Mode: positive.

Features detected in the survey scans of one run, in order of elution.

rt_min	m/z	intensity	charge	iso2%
13.01	385.297	1.2e1	-	-
13.01	101.010	7.1e0	-	-
13.02	429.318	9.1e0	-	-
13.03	113.970	2.8e1	-	-
13.03	178.994	9.1e0	-	-
13.03	110.523	5.1e0	-	-
13.04	125.972	1.3e1	-	-
13.04	114.014	1.0e1	-	-
13.04	100.961	7.9e0	-	-
13.04	363.314	5.1e0	-	-
13.05	102.091	1.1e1	-	-
13.05	149.030	1.0e1	-	-
13.06	337.281	3.8e1	-	-
13.06	142.962	5.2e0	-	-
13.06	107.073	4.1e0	-	-
13.06	526.424	1.2e1	-	-
13.07	243.894	2.8e1	-	-
13.07	101.507	8.1e0	-	-
13.07	185.996	8.1e0	-	-
13.09	141.962	4.0e1	-	-
13.10	182.965	4.3e1	-	-
13.10	115.965	2.4e1	-	-
13.10	102.508	4.1e0	-	-
13.11	186.986	2.7e1	-	-
13.11	156.991	1.6e1	-	-
13.11	101.510	9.8e0	-	-
13.12	140.998	2.7e1	-	-
13.12	161.985	7.7e0	-	-
13.12	108.023	5.1e0	-	-
13.12	154.977	2.1e1	-	-
13.12	128.955	1.5e1	-	-
13.12	590.431	6.1e0	-	-
13.12	124.961	5.1e0	-	-
13.13	184.987	4.1e1	-	-
13.13	100.961	1.1e1	-	-
13.14	282.917	5.1e0	-	-
13.15	166.998	5.1e0	-	-
13.16	102.093	1.0e1	-	-
13.17	223.992	2.3e1	-	-
13.17	154.973	2.1e1	-	-
13.17	156.990	1.8e1	-	-
13.17	286.908	1.0e1	-	-
13.17	160.980	4.1e0	-	-
13.17	158.970	2.0e1	-	-
13.17	145.961	2.0e1	-	-
13.18	101.013	1.0e1	-	-
13.19	142.992	1.4e1	-	-
13.19	167.992	5.1e0	-	-
13.19	107.073	4.1e0	-	-
13.20	417.245	1.2e1	-	-
13.21	101.073	1.6e1	-	-
13.21	487.381	6.1e0	-	-
13.22	245.885	1.3e1	-	-
13.22	201.019	8.1e0	-	-
13.23	113.967	3.0e1	-	-
13.23	165.996	1.7e1	-	-
13.23	125.967	1.2e1	-	-
13.23	178.999	1.0e1	-	-
13.23	188.986	4.1e0	-	-
13.23	102.035	3.3e0	-	-
13.23	243.886	3.1e1	-	-
13.24	149.961	3.0e0	-	-
13.24	130.007	3.0e0	-	-
13.25	141.000	3.2e1	-	-
13.25	101.962	7.1e0	-	-
13.25	108.964	4.1e0	-	-
13.26	182.968	3.4e1	-	-
13.26	102.099	5.2e0	-	-
13.27	491.278	7.1e0	-	-
13.28	156.994	1.3e1	-	-
13.28	282.917	7.1e0	-	-
13.28	111.983	9.1e0	-	-
13.28	110.523	6.1e0	-	-
13.29	109.521	5.1e0	-	-
13.30	158.963	1.6e1	-	-
13.30	245.888	1.6e1	-	-
13.30	284.916	1.5e1	-	-
13.30	640.155	6.1e0	-	-
13.31	115.972	2.8e1	-	-
13.32	101.965	7.1e0	-	-
13.33	270.596	8.1e0	-	-
13.34	182.971	3.0e1	-	-
13.34	302.983	1.7e1	-	-
13.34	101.014	9.1e0	-	-
13.34	128.962	6.1e0	-	-
13.34	110.523	6.1e0	-	-
13.34	140.463	5.1e0	-	-
13.34	505.257	2.1e1	-	-
13.34	338.269	8.4e0	-	-
13.35	284.920	1.3e1	-	-
13.35	137.964	1.0e1	-	-
13.36	473.261	1.2e1	-	-
13.36	163.991	9.0e0	-	-
13.37	102.128	1.1e1	-	-
13.37	102.091	9.1e0	-	-
13.38	160.982	4.3e0	-	-
13.39	100.014	1.9e1	-	-
13.39	142.997	1.7e1	-	-
13.39	113.518	7.1e0	-	-
13.40	110.019	2.7e1	-	-
13.40	505.252	2.5e1	-	-
13.41	114.017	9.1e0	-	-
13.41	639.151	9.1e0	-	-
13.41	183.978	5.1e0	-	-
13.44	182.967	2.8e1	-	-
13.45	158.969	1.7e1	-	-
13.45	128.954	1.2e1	-	-
13.45	541.194	1.2e1	-	-
13.46	101.011	1.0e1	-	-
13.46	185.997	5.1e0	-	-
13.47	113.966	2.3e1	-	-
13.48	165.992	1.8e1	-	-
13.48	112.975	5.1e0	-	-
13.49	141.997	2.1e1	-	-
13.49	102.132	7.1e0	-	-
13.50	110.023	2.3e1	-	-
13.50	101.511	1.4e1	-	-
13.50	243.891	3.2e1	-	-
13.50	540.196	9.1e0	-	-
13.50	149.026	7.5e0	-	-
13.50	460.366	4.1e0	-	-
13.51	158.005	7.1e0	-	-
13.51	161.982	6.1e0	-	-
13.51	108.020	4.3e0	-	-
13.53	113.970	2.0e1	-	-
13.54	447.260	3.1e1	1	-
13.54	539.197	2.1e1	-	-
13.54	154.973	1.9e1	-	-
13.54	111.120	6.1e0	-	-
13.54	646.624	4.1e0	-	-
13.55	102.128	9.1e0	-	-
13.55	639.124	8.5e0	-	-
13.56	223.993	3.1e1	-	-
13.56	443.324	1.0e1	-	-
13.57	186.984	2.5e1	-	-
13.57	241.891	2.0e1	-	-
13.57	101.075	1.9e1	-	-
13.58	112.520	3.0e1	-	-
13.59	505.241	1.9e1	-	-
13.59	178.996	8.1e0	-	-
13.59	662.647	4.1e0	-	-
13.59	418.244	4.1e0	-	-
13.61	142.995	1.8e1	-	-
13.62	115.968	3.2e1	-	-
13.62	125.971	1.2e1	-	-
13.63	110.020	2.2e1	-	-
13.63	101.508	1.3e1	-	-
13.64	101.071	1.7e1	-	-
13.64	100.962	7.1e0	-	-
13.65	539.192	2.3e1	-	-
13.65	165.992	1.9e1	-	-
13.65	158.966	1.7e1	-	-
13.65	245.888	1.7e1	-	-
13.65	113.515	5.1e0	-	-
13.66	186.980	3.4e1	-	-
13.66	145.958	2.1e1	-	-
13.66	186.988	3.6e1	-	-
13.66	144.990	1.2e1	-	-
13.68	140.997	3.5e1	-	-
13.68	112.522	3.0e1	-	-
13.68	223.995	2.1e1	-	-
13.68	110.024	2.0e1	-	-
13.68	101.008	1.2e1	-	-
13.70	465.263	3.8e1	-	-
13.70	140.957	9.3e0	-	-
13.71	241.891	1.7e1	-	-
13.71	270.104	1.5e1	-	-
13.71	790.593	1.1e1	-	-
13.72	284.915	1.8e1	-	-
13.72	337.276	9.1e0	-	-
13.72	145.960	2.0e1	-	-
13.72	113.968	1.7e1	-	-
13.73	243.890	4.1e1	-	-
13.73	128.960	9.4e0	-	-
13.74	165.988	1.8e1	-	-
13.74	158.007	6.1e0	-	-
13.74	747.549	4.1e0	-	-
13.75	101.512	1.3e1	-	-
13.75	438.414	5.1e0	-	-
13.76	186.984	3.6e1	-	-
13.76	302.982	1.3e1	-	-
13.76	160.987	1.0e1	-	-
13.77	142.993	1.5e1	-	-
13.77	464.433	6.1e0	-	-
13.78	140.995	3.5e1	-	-
13.78	138.981	1.8e1	-	-
13.78	751.516	1.3e1	-	-
13.79	117.965	1.0e1	-	-
13.80	100.016	2.0e1	-	-
13.80	746.557	1.5e1	1	-
13.81	102.128	9.1e0	-	-
13.82	137.970	9.1e0	-	-
13.82	101.008	6.1e0	-	-
13.83	702.537	1.4e1	-	-
13.83	140.999	3.3e1	-	-
13.83	790.602	1.2e1	-	-
13.85	155.975	6.1e0	-	-
13.86	145.964	2.1e1	-	-
13.86	142.998	1.3e1	-	-
13.87	245.888	2.4e1	-	-
13.87	138.981	1.1e1	-	-
13.88	244.887	1.2e1	-	-
13.88	149.987	4.1e0	-	-
13.88	241.889	2.2e1	-	-
13.89	142.989	2.0e1	-	-
13.89	100.963	8.1e0	-	-
13.89	538.520	4.1e0	-	-
13.90	115.967	2.4e1	-	-
13.90	113.967	1.8e1	-	-
13.90	125.972	9.1e0	-	-
13.90	182.192	9.1e0	-	-
13.90	131.534	4.1e0	-	-
13.91	128.948	6.1e0	-	-
13.91	620.607	4.1e0	-	-
13.92	117.954	8.4e0	-	-
13.93	101.510	1.3e1	-	-
13.94	223.993	2.6e1	-	-
13.94	101.012	1.1e1	-	-
13.94	100.963	8.1e0	-	-
13.96	752.506	6.1e0	-	-
13.96	195.999	4.1e0	-	-
13.97	110.020	2.0e1	-	-
13.97	161.975	6.1e0	-	-
13.98	113.018	3.2e1	-	-
13.99	113.968	1.8e1	-	-
13.99	158.970	1.4e1	-	-
13.99	614.500	1.4e1	-	-
13.99	125.977	8.1e0	-	-
13.99	746.583	8.1e0	-	-
13.99	284.919	2.1e1	-	-
13.99	635.669	4.1e0	-	-
14.01	141.962	3.5e1	-	-
14.01	256.918	1.2e1	-	-
14.01	149.025	1.0e1	-	-
14.01	730.558	7.1e0	-	-
14.02	112.520	3.8e1	-	-
14.02	178.995	9.7e0	-	-
14.02	927.243	5.1e0	-	-
14.02	564.588	3.6e0	-	-
14.03	658.521	1.1e1	-	-
14.03	703.532	7.1e0	-	-
14.03	598.516	6.1e0	-	-
14.04	100.014	2.3e1	-	-
14.04	146.986	7.1e0	-	-
14.05	378.350	7.1e0	-	-
14.05	101.967	6.1e0	-	-
14.05	110.522	7.1e0	-	-
14.05	102.512	4.1e0	-	-
14.06	144.983	1.5e1	-	-
14.06	702.539	1.2e1	-	-
14.07	114.016	1.3e1	-	-
14.08	140.997	4.3e1	-	-
14.08	101.073	2.2e1	-	-
14.08	142.998	1.6e1	-	-
14.09	141.985	3.3e1	-	-
14.09	660.633	5.1e0	-	-
14.10	145.962	2.8e1	-	-
14.10	117.967	1.4e1	-	-
14.10	156.997	9.1e0	-	-
14.10	730.556	7.1e0	-	-
14.10	554.588	7.1e0	-	-
14.10	731.553	6.1e0	-	-
14.10	115.970	2.7e1	-	-
14.11	539.189	2.1e1	-	-
14.11	634.621	7.1e0	-	-
14.11	224.989	4.1e0	-	-
14.12	101.011	1.2e1	-	-
14.12	102.127	1.2e1	-	-
14.12	417.252	4.1e0	-	-
14.12	302.897	4.1e0	-	-
14.14	112.519	3.1e1	-	-
14.14	101.513	1.0e1	-	-
14.14	534.511	4.1e0	-	-
14.15	142.996	2.1e1	-	-
14.15	352.336	1.2e1	-	-
14.16	284.913	2.2e1	-	-
14.16	137.962	8.4e0	-	-
14.16	256.914	1.5e1	-	-
14.16	552.559	1.3e1	-	-
14.17	110.019	2.1e1	-	-
14.17	526.433	1.5e1	-	-
14.17	606.601	1.0e1	-	-
14.18	113.018	2.9e1	-	-
14.18	245.888	2.5e1	-	-
14.18	165.992	1.8e1	-	-
14.18	113.968	1.4e1	-	-
14.18	440.417	8.1e0	-	-
14.18	110.977	4.8e0	-	-
14.18	628.513	4.1e0	-	-
14.19	539.190	3.3e1	-	-
14.20	311.259	3.7e1	-	-
14.20	335.168	1.0e1	-	-
14.20	707.510	8.6e0	-	-
14.21	658.498	1.2e1	-	-
14.21	101.072	2.9e1	-	-
14.21	102.512	5.7e0	-	-
14.21	634.599	5.2e0	-	-
14.22	243.891	4.2e1	-	-
14.22	154.971	9.1e0	-	-
14.23	312.271	9.4e0	-	-
14.23	101.506	8.4e0	-	-
14.25	658.520	1.1e1	-	-
14.25	113.964	1.1e1	-	-
14.25	178.993	1.0e1	-	-
14.25	290.622	9.1e0	-	-
14.26	466.267	3.2e1	-	-
14.27	539.188	3.3e1	-	-
14.27	138.976	1.1e1	-	-
14.27	566.562	9.1e0	-	-
14.28	641.105	7.1e0	-	-
14.29	311.266	3.1e1	-	-
14.29	115.968	3.0e1	-	-
14.29	224.999	6.1e0	-	-
14.30	448.256	3.3e1	-	-
14.30	540.203	1.4e1	-	-
14.30	536.518	9.1e0	-	-
14.30	149.031	6.1e0	-	-
14.30	453.798	4.1e0	-	-
14.31	141.001	3.9e1	-	-
14.31	270.102	2.9e1	-	-
14.31	505.256	2.8e1	-	-
14.31	101.510	1.3e1	-	-
14.31	271.095	9.1e0	-	-
14.31	531.386	8.1e0	-	-
14.31	137.969	7.1e0	-	-
14.32	256.913	1.5e1	-	-
14.32	158.964	7.1e0	-	-
14.32	101.009	1.0e1	-	-
14.32	290.610	9.0e0	-	-
14.33	138.977	1.3e1	-	-
14.34	468.448	9.6e0	-	-
14.35	102.510	6.1e0	-	-
14.35	541.562	6.1e0	-	-
14.36	443.333	1.3e1	-	-
14.36	614.514	1.2e1	-	-
14.36	100.964	8.1e0	-	-
14.37	156.996	1.1e1	-	-
14.38	659.624	7.1e0	-	-
14.38	186.981	2.7e1	-	-
14.39	140.999	4.2e1	-	-
14.39	145.960	2.6e1	-	-
14.39	541.195	2.5e1	-	-
14.39	144.992	1.3e1	-	-
14.39	273.179	6.1e0	-	-
14.41	466.277	3.2e1	-	-
14.41	452.420	1.7e1	-	-
14.41	579.571	5.1e0	-	-
14.42	186.988	3.1e1	-	-
14.42	142.987	1.5e1	-	-
14.42	165.994	1.5e1	-	-
14.42	101.012	1.2e1	-	-
14.42	101.966	5.1e0	-	-
14.43	448.267	2.5e1	-	-
14.43	676.687	6.8e0	-	-
14.43	101.511	1.1e1	-	-
14.43	582.595	9.1e0	-	-
14.43	454.444	7.1e0	-	-
14.44	467.275	1.6e1	-	-
14.44	478.441	1.4e1	-	-
14.45	485.282	1.7e1	-	-
14.45	165.988	1.5e1	-	-
14.45	604.571	8.1e0	-	-
14.46	271.106	1.1e1	-	-
14.46	256.924	8.1e0	-	-
14.47	539.201	3.2e1	-	-
14.47	112.522	2.8e1	-	-
14.47	188.982	6.1e0	-	-
14.47	103.957	4.1e0	-	-
14.48	182.970	3.5e1	-	-
14.49	186.985	3.1e1	-	-
14.49	125.971	9.1e0	-	-
14.49	466.438	1.4e1	-	-
14.49	110.020	1.4e1	-	-
14.49	144.990	1.4e1	-	-
14.49	100.958	7.9e0	-	-
14.49	124.964	4.1e0	-	-
14.50	634.618	1.1e1	-	-
14.50	624.621	7.8e0	-	-
14.51	311.265	3.5e1	-	-
14.51	304.971	9.1e0	-	-
14.52	270.101	2.5e1	2	-
14.52	639.162	1.1e1	-	-
14.52	187.992	5.1e0	-	-
14.53	141.000	3.7e1	-	-
14.53	541.202	2.7e1	-	-
14.53	644.621	9.1e0	-	-
14.53	690.702	5.1e0	-	-
14.54	223.989	2.2e1	-	-
14.54	535.522	4.1e0	-	-
14.55	574.547	8.9e0	-	-
14.55	131.531	4.1e0	-	-
14.56	101.073	3.3e1	-	-
14.56	114.017	1.0e1	-	-
14.57	448.257	2.8e1	-	-
14.57	508.492	1.5e1	-	-
14.57	576.565	1.3e1	-	-
14.57	492.457	1.2e1	-	-
14.58	141.985	4.0e1	-	-
14.58	102.131	1.3e1	-	-
14.58	313.921	8.1e0	-	-
